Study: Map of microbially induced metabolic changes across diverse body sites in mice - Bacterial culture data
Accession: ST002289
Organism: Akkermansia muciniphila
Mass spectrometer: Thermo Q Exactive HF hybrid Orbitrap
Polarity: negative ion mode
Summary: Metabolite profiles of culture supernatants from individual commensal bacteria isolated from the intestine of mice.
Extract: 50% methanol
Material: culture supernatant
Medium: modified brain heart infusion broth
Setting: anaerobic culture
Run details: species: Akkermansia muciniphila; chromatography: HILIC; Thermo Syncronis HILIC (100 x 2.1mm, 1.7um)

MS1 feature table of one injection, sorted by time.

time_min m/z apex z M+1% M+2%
4.33 367.104 1.5e4 - - -
4.33 144.959 1.4e4 - - -
4.33 121.971 1.4e4 - - -
4.33 366.013 1.1e4 - - -
4.33 236.053 1.1e4 - - -
4.33 221.902 1.0e4 - - -
4.33 334.998 6.3e3 - - -
4.35 266.088 6.5e4 1 11 -
4.35 396.151 2.7e4 - - -
4.35 356.120 2.5e4 - - -
4.35 313.091 1.8e4 - - -
4.35 170.045 1.5e4 - - -
4.35 278.827 1.3e4 - - -
4.35 161.997 8.7e3 - - -
4.35 394.000 8.3e3 - - -
4.35 277.072 8.1e3 - - -
4.36 74.962 1.5e4 - - -
4.36 329.084 1.0e4 - - -
4.36 496.178 9.1e3 - - -
4.36 139.003 7.6e3 - - -
4.37 259.129 8.3e3 - - -
4.37 79.957 7.7e3 - - -
4.38 314.098 4.3e4 1 9 -
4.38 409.145 3.1e4 1 18 -
4.38 300.098 2.8e4 1 16 -
4.38 146.045 2.5e4 - - -
4.38 425.239 2.5e4 1 21 -
4.38 329.006 1.5e4 - - -
4.38 336.080 1.2e4 - - -
4.38 212.936 1.0e4 - - -
4.38 178.920 9.1e3 - - -
4.38 287.040 8.2e3 - - -
4.38 96.009 6.9e3 - - -
4.39 157.871 4.6e4 - - -
4.39 222.810 4.2e4 - - -
4.39 249.807 4.1e4 - - -
4.39 297.069 3.9e4 - - -
4.39 298.128 1.8e4 - - -
4.39 283.067 1.6e4 - - -
4.39 372.158 1.4e4 - - -
4.39 265.058 7.9e3 - - -
4.42 185.932 7.6e3 - - -
4.42 118.932 6.8e3 - - -
4.43 102.956 4.5e4 - - -
4.43 269.853 3.2e4 - - -
4.43 243.061 2.5e4 - - -
4.43 316.897 1.8e4 - - -
4.43 374.170 1.0e4 - - -
4.43 372.095 9.5e3 - - -
4.43 226.082 9.2e3 - - -
4.43 260.020 9.0e3 - - -
4.43 291.957 8.1e3 - - -
4.43 374.129 7.4e3 - - -
4.43 181.036 6.8e3 - - -
4.44 203.018 2.5e4 - - -
4.44 114.056 2.3e4 - - -
4.44 136.028 2.0e4 - - -
4.44 162.982 2.0e4 - - -
4.44 180.972 1.3e4 - - -
4.44 158.045 1.1e4 - - -
4.44 318.894 8.9e3 - - -
4.44 118.992 7.9e3 - - -
4.44 93.009 7.5e3 - - -
4.44 171.007 6.5e3 - - -
4.46 92.025 1.7e4 - - -
4.46 234.955 7.3e3 - - -
4.46 166.931 6.7e3 - - -
4.47 362.147 2.3e4 - - -
4.47 411.187 2.0e4 - - -
4.47 220.047 1.0e4 - - -
4.47 394.158 8.2e3 - - -
4.47 389.166 7.6e3 - - -
4.47 364.144 7.5e3 - - -
4.48 409.244 5.4e4 1 20 -
4.48 277.095 1.5e4 - - -
4.48 421.181 1.4e4 - - -
4.48 341.043 1.1e4 - - -
4.48 323.968 9.6e3 - - -
4.48 361.114 7.7e3 - - -
4.49 276.098 6.1e4 1 15 -
4.49 159.029 2.1e4 - - -
4.49 322.103 1.4e4 - - -
4.49 240.967 7.4e3 - - -
4.51 144.030 2.9e4 - - -
4.51 199.108 1.4e4 - - -
4.52 222.810 5.1e4 - - -
4.52 118.926 2.4e4 - - -
4.52 136.909 1.9e4 - - -
4.52 175.920 9.7e3 - - -
4.53 184.934 2.8e4 - - -
4.53 284.957 9.2e3 - - -
4.55 157.871 4.9e4 - - -
4.55 180.899 2.5e4 - - -
4.55 136.862 1.8e4 - - -
4.55 229.938 1.8e4 - - -
4.55 181.939 1.2e4 - - -
4.55 213.888 7.6e3 - - -
4.55 443.190 7.2e3 - - -
4.55 190.842 7.0e3 - - -
4.55 251.077 6.4e3 - - -
